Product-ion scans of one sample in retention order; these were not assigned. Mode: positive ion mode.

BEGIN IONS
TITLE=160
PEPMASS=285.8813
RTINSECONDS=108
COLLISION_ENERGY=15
111.8939 9
148.9020 6
162.1307 6
190.9667 7
192.8888 10
195.8843 8
198.8843 7
202.9181 6
207.8766 8
208.8918 6
209.8730 100
210.8806 5
211.8675 7
215.1378 10
227.8568 7
227.8793 9
227.8870 19
245.8948 6
250.9135 6
251.8661 8
252.9635 9
254.9230 6
END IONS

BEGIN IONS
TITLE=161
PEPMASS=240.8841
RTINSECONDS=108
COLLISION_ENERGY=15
111.0249 24
122.9477 16
132.8962 21
133.9066 22
136.9935 16
140.9621 19
147.0464 31
150.9116 27
153.0699 28
155.1181 19
155.9536 21
175.0899 22
177.9548 100
192.9811 31
193.9783 31
194.8724 26
196.9230 40
198.8733 16
206.9918 21
209.1029 31
211.0676 21
239.0849 31
END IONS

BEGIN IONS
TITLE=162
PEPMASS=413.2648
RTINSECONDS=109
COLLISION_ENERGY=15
158.9716 68
162.9411 61
171.9174 77
187.0947 75
196.8984 59
214.9182 77
221.9683 55
240.8802 55
242.8505 61
244.8652 57
249.8483 50
265.8104 50
280.7776 57
280.8435 59
290.7574 84
293.8247 68
310.7890 55
317.2683 59
335.2483 64
344.9005 61
362.3339 64
413.2604 100
END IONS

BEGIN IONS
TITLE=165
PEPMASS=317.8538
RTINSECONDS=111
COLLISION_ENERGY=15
106.8778 27
128.9442 28
136.0613 100
172.8637 83
180.1354 23
188.8562 37
191.8286 34
216.8931 43
218.8693 25
234.8442 25
234.8660 23
239.7477 23
241.1779 46
248.8835 49
256.7276 29
270.2146 31
288.7993 35
293.1537 29
295.1108 29
299.0927 23
299.9242 31
301.8097 26
END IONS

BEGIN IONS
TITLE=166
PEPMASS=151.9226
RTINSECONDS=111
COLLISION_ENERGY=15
110.0588 34
111.0462 74
133.3413 100
END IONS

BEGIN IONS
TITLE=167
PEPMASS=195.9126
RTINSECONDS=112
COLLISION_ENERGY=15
108.0515 45
120.9529 48
121.0624 43
122.9515 85
128.9119 38
136.0521 45
138.9512 55
138.9653 100
152.0629 45
156.9763 43
158.9304 62
167.0858 67
END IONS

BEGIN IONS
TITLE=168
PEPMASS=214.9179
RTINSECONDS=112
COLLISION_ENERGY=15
135.0555 86
138.9765 100
152.8979 41
168.9274 59
END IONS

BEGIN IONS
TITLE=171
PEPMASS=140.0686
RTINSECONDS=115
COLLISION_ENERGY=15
122.0433 23
130.0898 38
132.4009 100
END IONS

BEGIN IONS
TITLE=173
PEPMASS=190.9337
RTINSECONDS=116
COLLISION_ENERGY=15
107.0497 68
116.9299 14
131.9109 13
132.9052 100
133.9040 26
134.8946 21
135.0429 16
144.0380 24
150.9170 36
151.9141 19
175.9304 38
END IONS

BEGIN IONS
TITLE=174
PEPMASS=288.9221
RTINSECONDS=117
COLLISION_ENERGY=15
111.8924 35
118.9204 31
120.9514 28
128.8738 74
152.8725 30
154.0746 100
154.8898 32
162.9394 54
171.8595 26
174.8978 28
178.9104 32
185.8965 28
194.8733 27
196.8800 24
199.8209 31
208.8644 80
211.8685 39
212.8745 26
228.9149 26
229.8752 35
233.8381 46
235.8754 28
END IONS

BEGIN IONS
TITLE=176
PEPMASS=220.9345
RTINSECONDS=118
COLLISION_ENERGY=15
111.8944 18
116.9134 47
128.8953 18
132.9023 58
133.9106 57
135.0749 31
137.0609 20
142.8387 23
151.9201 35
156.8929 100
165.0726 18
175.0622 19
180.9565 54
219.1092 24
END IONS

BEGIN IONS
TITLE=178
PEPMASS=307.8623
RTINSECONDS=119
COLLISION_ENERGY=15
140.9593 5
184.8909 10
191.8627 9
194.8765 6
200.8327 8
204.8347 5
205.8372 11
209.8715 100
209.8782 29
210.8754 23
222.9042 9
227.8807 20
227.8875 21
228.8889 8
232.8573 7
233.8840 7
235.8517 5
250.9013 31
251.9012 9
268.9131 14
271.8470 7
275.9305 7
END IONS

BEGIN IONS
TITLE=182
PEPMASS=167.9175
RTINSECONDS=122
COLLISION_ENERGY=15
104.9611 100
105.1446 51
116.9335 33
165.0715 60
END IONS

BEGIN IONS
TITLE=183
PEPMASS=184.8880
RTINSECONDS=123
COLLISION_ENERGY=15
120.9495 100
128.0614 83
145.0734 55
149.9089 38
155.0664 42
157.0239 50
END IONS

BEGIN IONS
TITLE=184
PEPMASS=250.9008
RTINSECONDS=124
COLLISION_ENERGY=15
117.9840 47
130.9276 52
132.9018 88
132.9139 79
134.9217 86
136.9064 45
141.0684 40
149.9062 69
150.9159 69
151.9227 43
157.9102 55
158.9304 88
167.9147 47
172.9241 79
174.9018 48
185.9324 59
186.9172 67
192.9045 64
193.0853 100
194.9127 45
218.8568 50
222.8813 40
END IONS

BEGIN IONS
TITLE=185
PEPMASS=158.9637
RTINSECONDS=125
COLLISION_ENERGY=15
105.0242 100
131.0705 94
END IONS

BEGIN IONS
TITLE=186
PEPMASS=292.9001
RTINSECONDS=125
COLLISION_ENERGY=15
103.0553 36
131.8789 36
132.9068 39
143.8823 41
144.8652 34
144.9259 79
167.0838 29
190.0280 38
201.0480 95
201.8493 36
202.0745 48
209.8713 100
211.8850 38
216.8328 54
219.8340 38
224.9121 46
232.8338 70
233.8388 75
238.8983 36
248.9868 30
258.8961 45
287.8195 45
END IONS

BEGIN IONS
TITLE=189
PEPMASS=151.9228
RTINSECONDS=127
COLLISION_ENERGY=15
113.9651 48
133.0618 45
133.6966 100
END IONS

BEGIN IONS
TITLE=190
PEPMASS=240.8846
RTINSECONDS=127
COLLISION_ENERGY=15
130.9012 62
132.9066 100
133.9115 44
134.0697 59
136.9048 76
145.0776 44
148.0152 85
151.9241 41
158.0856 52
163.9522 53
164.9373 88
172.8585 44
185.0975 47
190.9350 47
193.9806 91
196.0100 62
196.9396 56
196.9720 76
223.8866 65
END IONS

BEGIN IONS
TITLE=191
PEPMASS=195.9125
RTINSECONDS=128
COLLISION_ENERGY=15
121.1295 62
132.9066 82
132.9296 53
140.9621 100
162.9351 82
186.9201 38
END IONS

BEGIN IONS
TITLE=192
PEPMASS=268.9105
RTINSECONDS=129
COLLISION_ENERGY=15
114.9005 25
128.8962 42
135.0058 38
135.8695 32
138.9179 36
160.8819 26
163.0538 33
171.8614 25
178.8723 27
180.9572 28
193.8692 86
199.8349 25
206.8972 25
209.8715 28
210.8814 100
212.8755 29
216.8619 69
224.9152 54
225.0793 29
235.8621 64
246.8997 53
250.9095 44
END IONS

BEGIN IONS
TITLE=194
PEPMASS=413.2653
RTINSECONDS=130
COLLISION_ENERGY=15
143.1632 61
144.9320 45
164.9290 67
172.9943 85
190.9335 75
208.8729 65
209.1359 56
212.8565 54
220.9016 54
223.9095 79
238.9119 71
251.3116 71
259.7716 100
260.7650 75
266.8072 98
316.9528 44
320.7870 56
367.8364 44
376.2365 54
395.6812 65
396.7656 50
413.2679 75
END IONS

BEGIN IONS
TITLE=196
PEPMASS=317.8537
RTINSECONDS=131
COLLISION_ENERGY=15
114.9163 57
129.8781 66
150.8798 54
175.8333 86
185.8640 48
188.8599 51
192.8426 100
204.8557 60
215.8283 88
217.8365 71
218.8517 60
218.8666 100
229.8632 43
233.8347 54
248.8507 77
249.8916 46
254.9611 46
258.8741 91
259.9052 94
262.8613 97
283.8456 51
284.8463 69
END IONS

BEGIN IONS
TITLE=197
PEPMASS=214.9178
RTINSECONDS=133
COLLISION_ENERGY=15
112.9282 34
112.9749 100
126.0887 45
127.9081 40
131.9060 40
134.9413 32
136.9050 32
138.9647 30
147.1180 53
151.9550 45
158.8652 32
174.0876 60
176.9338 38
190.0919 32
199.8900 40
201.0450 45
END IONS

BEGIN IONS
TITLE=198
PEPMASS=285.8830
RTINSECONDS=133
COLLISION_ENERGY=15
128.8716 9
128.8758 11
136.0598 10
144.8675 18
151.0418 13
151.8896 14
155.9003 10
188.8746 13
193.2042 12
194.8769 11
204.8335 11
207.8256 12
209.8732 100
210.8745 17
210.8858 23
211.8761 25
227.8792 20
227.8837 16
228.8942 16
249.8312 10
250.8976 20
268.9910 12
END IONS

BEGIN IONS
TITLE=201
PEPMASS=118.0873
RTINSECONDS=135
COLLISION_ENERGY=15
114.9321 100
END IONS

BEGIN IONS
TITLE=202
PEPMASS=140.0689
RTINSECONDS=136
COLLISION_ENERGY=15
120.5738 100
END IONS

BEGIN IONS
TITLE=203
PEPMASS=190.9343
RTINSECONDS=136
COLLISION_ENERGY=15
107.0480 57
107.0541 20
108.0537 22
130.9001 32
130.9109 13
132.9057 100
133.9052 14
134.0988 24
134.8946 23
135.0449 25
146.0937 21
150.9125 34
164.9269 21
168.9272 19
168.9628 14
END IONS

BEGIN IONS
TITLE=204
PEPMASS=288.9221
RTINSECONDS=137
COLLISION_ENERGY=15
112.9016 28
116.9318 25
122.9541 24
126.8778 28
127.8694 18
129.9080 24
132.9041 22
140.9196 22
140.9604 22
162.9405 18
172.8581 18
206.8972 17
210.8738 100
211.8714 68
211.8807 42
212.8718 35
223.8282 23
223.8775 17
228.8938 30
230.9735 17
231.7886 25
232.8274 43
END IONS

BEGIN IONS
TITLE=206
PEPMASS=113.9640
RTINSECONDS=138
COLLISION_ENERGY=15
103.9473 97
105.4098 65
106.4658 65
108.2105 100
END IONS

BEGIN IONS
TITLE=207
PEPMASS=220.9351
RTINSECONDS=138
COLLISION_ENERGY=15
105.0419 100
131.0870 36
132.9024 29
133.9117 77
134.8946 71
143.9091 27
145.8984 32
146.9113 39
149.9090 38
151.9174 25
162.9419 41
167.9174 38
177.0486 25
179.0273 38
191.0030 36
212.9399 30
217.7496 29
END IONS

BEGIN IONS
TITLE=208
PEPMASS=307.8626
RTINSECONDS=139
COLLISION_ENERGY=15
149.0931 4
152.9035 5
178.9286 5
192.8685 6
192.8742 10
198.8963 4
198.9160 8
209.8750 100
210.0781 4
210.8719 19
210.8813 6
211.8642 5
219.8799 5
227.8832 18
231.0466 4
235.8405 5
245.9001 4
246.8965 5
250.9026 9
256.8683 5
268.9090 4
269.8349 5
END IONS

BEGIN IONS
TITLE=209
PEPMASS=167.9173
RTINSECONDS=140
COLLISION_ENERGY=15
116.9356 86
132.9043 69
133.9242 91
138.9531 83
140.9651 100
144.1784 40
151.1883 43
167.9176 89
END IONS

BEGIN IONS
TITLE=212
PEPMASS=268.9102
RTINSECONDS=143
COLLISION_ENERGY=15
113.1371 39
113.9767 54
116.9465 51
125.1376 33
133.9850 100
138.9115 46
142.9607 51
156.8902 32
163.1486 36
164.9256 46
171.8573 51
189.8670 44
192.8681 69
196.9721 39
199.1436 37
204.9022 32
210.8750 47
210.8864 66
210.9310 44
218.8947 39
228.0863 47
232.9046 32
END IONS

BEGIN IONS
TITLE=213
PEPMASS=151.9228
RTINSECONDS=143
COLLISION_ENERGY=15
114.9503 71
118.9190 74
118.9295 74
123.9603 100
END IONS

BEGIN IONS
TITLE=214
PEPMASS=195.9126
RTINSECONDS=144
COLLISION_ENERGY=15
104.0073 63
120.9532 67
124.8980 100
130.8959 63
167.9601 67
168.1837 63
177.0646 75
END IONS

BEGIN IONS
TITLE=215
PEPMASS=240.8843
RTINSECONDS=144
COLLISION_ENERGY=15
112.9930 43
130.9093 28
132.9029 100
133.9113 75
134.9083 32
138.9093 49
140.8658 53
151.9201 36
155.0882 57
156.8866 43
156.8931 38
163.9369 45
164.8710 28
167.8683 28
170.0998 51
184.8564 45
184.8860 40
226.9094 26
END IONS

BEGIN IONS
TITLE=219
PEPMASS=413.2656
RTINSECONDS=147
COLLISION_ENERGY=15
140.9595 49
144.9322 51
184.0492 57
191.9071 36
208.8801 38
212.8595 78
212.8909 47
244.7713 71
253.7454 40
258.7915 41
259.7662 40
260.7837 68
265.8078 100
283.8210 63
294.8360 38
301.1458 54
301.7352 46
322.8360 49
355.8022 44
367.0328 38
371.7834 51
400.1207 73
END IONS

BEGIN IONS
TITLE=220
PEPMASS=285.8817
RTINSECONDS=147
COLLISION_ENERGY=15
128.8878 11
149.0648 12
167.1029 12
172.1224 16
180.9455 14
192.8693 29
195.2204 11
198.8784 14
209.8696 48
209.8775 100
210.8710 40
210.8869 27
211.8723 11
211.8794 16
226.8978 13
227.7560 16
227.8837 59
228.8920 17
231.8596 11
249.8389 13
252.9475 28
272.1605 15
END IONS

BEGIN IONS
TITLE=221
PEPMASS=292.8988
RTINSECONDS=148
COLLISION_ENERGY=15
113.8708 29
126.8823 44
132.9043 29
162.9115 28
170.8672 35
172.8901 52
172.9481 30
173.8974 54
189.8509 32
190.0573 54
193.8790 27
196.8725 46
198.9050 36
199.8288 30
200.8881 27
209.8780 100
211.0157 29
214.8790 49
225.9294 59
231.8969 30
238.8835 27
255.8726 29
END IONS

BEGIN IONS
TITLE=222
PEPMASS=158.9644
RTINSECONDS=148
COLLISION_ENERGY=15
101.9250 54
113.9640 97
143.0890 100
END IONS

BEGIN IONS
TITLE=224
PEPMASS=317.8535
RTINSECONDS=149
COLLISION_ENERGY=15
127.8660 54
132.9067 79
134.9453 64
144.1848 85
155.0753 67
160.1487 64
180.8964 73
185.9921 58
188.9192 61
193.8431 58
196.8693 48
215.8214 45
233.8723 61
236.1908 100
236.8867 61
237.8503 85
253.8890 82
259.3155 55
274.7060 70
302.8000 67
305.8119 82
308.8137 48
END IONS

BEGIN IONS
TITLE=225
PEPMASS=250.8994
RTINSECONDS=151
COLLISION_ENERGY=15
120.8861 45
120.9629 52
127.8684 40
128.8714 49
132.9026 63
151.9134 49
151.9240 93
152.9236 42
157.8741 60
164.8983 35
167.9126 73
167.9171 100
168.9272 38
169.9059 38
169.9321 40
172.8662 38
181.0716 35
184.9377 47
186.9323 44
191.9198 44
194.9079 40
201.9221 80
END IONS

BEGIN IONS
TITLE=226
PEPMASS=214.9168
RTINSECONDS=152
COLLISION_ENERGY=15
108.0719 26
118.9391 25
132.9068 51
140.9148 35
149.9067 33
155.8621 95
155.9324 61
167.9195 100
END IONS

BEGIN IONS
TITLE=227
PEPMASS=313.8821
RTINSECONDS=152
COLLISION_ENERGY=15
107.0849 51
132.9049 39
152.9580 41
164.8722 41
164.8812 59
173.8766 51
189.8317 55
189.8448 55
195.1116 86
206.8369 65
207.8776 49
208.8286 55
213.8743 49
217.9340 45
235.0710 57
236.8698 55
237.0986 63
249.8303 92
256.8832 39
266.8762 88
272.8243 100
298.7604 41
END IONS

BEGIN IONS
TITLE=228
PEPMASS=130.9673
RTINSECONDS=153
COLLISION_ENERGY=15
120.2440 100
END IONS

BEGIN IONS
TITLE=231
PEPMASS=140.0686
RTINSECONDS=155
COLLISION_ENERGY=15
108.0787 79
130.2270 100
END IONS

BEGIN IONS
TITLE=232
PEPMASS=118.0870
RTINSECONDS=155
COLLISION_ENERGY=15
103.0536 25
118.0863 100
END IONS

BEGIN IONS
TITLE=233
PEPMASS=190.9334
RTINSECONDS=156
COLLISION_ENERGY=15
107.0499 91
122.9684 35
131.9185 16
132.9038 100
133.9045 22
135.0447 62
150.9165 38
168.9200 21
END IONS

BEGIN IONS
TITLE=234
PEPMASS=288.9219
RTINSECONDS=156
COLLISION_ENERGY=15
104.0192 26
140.9637 33
171.8574 46
173.8699 27
184.9058 26
185.8863 26
190.8640 30
190.9034 33
193.8974 32
198.8566 25
200.8899 27
206.9052 45
210.8828 49
212.8717 31
219.8605 33
229.8738 100
232.8309 29
233.8631 29
242.8711 26
246.8517 64
256.0530 42
256.8659 42
END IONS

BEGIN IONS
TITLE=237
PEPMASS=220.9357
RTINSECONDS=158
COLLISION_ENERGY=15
111.8914 19
116.9063 20
122.9711 46
130.9087 25
132.0716 22
132.9078 22
133.9044 22
133.9125 100
137.9682 22
142.0110 39
147.9541 47
148.9182 25
149.9039 20
151.9228 35
162.9080 43
178.9688 21
193.9208 18
195.0896 31
END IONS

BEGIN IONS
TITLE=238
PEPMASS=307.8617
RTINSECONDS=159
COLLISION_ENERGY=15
113.9054 7
135.9170 5
140.9563 5
167.9176 4
176.8856 6
186.8389 5
192.9300 8
208.8736 4
209.8722 100
210.8680 7
210.8735 4
222.7841 5
227.8862 8
228.8802 6
228.8957 6
232.8264 5
236.9022 4
250.8994 30
250.9052 13
251.8700 5
268.9125 4
290.8567 6
END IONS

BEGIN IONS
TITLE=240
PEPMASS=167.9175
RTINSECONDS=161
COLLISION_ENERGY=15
108.0255 66
122.9589 100
158.8450 71
END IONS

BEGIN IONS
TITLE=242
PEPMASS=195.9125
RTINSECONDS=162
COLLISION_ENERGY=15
106.9527 100
118.9227 25
122.8322 28
122.9492 29
135.0246 33
138.9633 56
140.9673 22
146.8398 40
169.1036 25
182.9672 31
189.9635 23
END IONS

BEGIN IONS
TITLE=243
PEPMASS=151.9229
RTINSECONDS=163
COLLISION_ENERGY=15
137.0845 100
END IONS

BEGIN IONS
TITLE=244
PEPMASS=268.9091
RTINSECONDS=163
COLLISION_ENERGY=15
112.9005 22
128.8935 22
132.9044 47
136.0649 32
139.0536 21
154.8419 26
156.9249 22
169.0159 51
171.8587 36
180.8662 22
192.8714 100
192.8985 30
196.1172 33
198.0825 27
199.9334 36
206.8972 26
210.8820 44
212.8846 20
216.8737 24
225.9820 23
233.8778 23
236.8734 53
END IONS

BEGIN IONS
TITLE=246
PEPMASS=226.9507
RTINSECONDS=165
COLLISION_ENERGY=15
120.9512 28
122.9214 18
127.8633 21
132.9040 29
133.1116 14
136.9471 30
136.9969 22
140.8966 14
141.9416 21
149.9109 38
150.0484 18
150.9142 100
151.1857 17
156.8924 16
157.8868 22
160.8829 14
167.9149 60
168.1017 25
168.9283 15
190.9298 20
190.9970 36
192.9782 54
END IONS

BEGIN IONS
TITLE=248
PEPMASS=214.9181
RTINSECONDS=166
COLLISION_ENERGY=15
102.9813 100
113.0841 69
116.9343 36
127.9599 90
132.9073 90
133.0146 100
140.9195 45
157.0267 57
165.9414 45
168.9109 81
172.0635 36
172.8323 45
180.0435 55
188.9741 43
190.0773 36
199.0935 45
202.0423 43
212.1613 43
END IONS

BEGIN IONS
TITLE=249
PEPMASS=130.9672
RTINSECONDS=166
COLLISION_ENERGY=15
108.0696 84
109.9911 100
116.9308 84
128.9991 52
END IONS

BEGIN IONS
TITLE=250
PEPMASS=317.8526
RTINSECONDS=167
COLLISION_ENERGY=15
132.9043 91
139.0340 52
150.9143 76
163.0177 64
164.9304 55
171.8613 70
174.8850 61
194.8555 58
195.8727 58
200.8281 76
210.8454 67
212.9323 64
213.8622 47
213.8688 49
216.8335 100
222.8484 58
233.2276 54
256.8434 58
284.8721 48
290.0503 70
299.1784 58
302.8077 61
END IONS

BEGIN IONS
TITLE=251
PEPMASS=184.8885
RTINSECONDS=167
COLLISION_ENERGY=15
122.9561 68
127.8654 57
140.9673 71
144.9260 96
149.9091 93
150.9036 50
156.9582 61
156.9637 100
165.9255 64
175.8352 100
END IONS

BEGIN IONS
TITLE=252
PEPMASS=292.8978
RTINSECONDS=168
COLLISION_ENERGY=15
122.0736 45
147.0781 40
164.9220 30
177.0047 28
180.8948 40
191.9377 63
193.8407 42
199.0341 47
209.8730 100
212.8878 35
217.2009 33
227.8828 37
227.8869 87
230.8918 57
233.8338 86
234.8291 30
235.8920 50
242.8847 43
252.8384 43
256.9173 68
258.8975 32
276.9086 38
END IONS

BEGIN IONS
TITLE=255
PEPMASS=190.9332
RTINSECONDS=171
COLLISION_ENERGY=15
107.0525 64
112.8740 31
124.9544 25
132.9040 74
132.9092 12
134.9406 41
135.0420 100
143.0241 22
150.9197 31
151.1647 21
151.9294 29
175.9234 31
END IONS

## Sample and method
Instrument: Waters SYNAPT G2-S
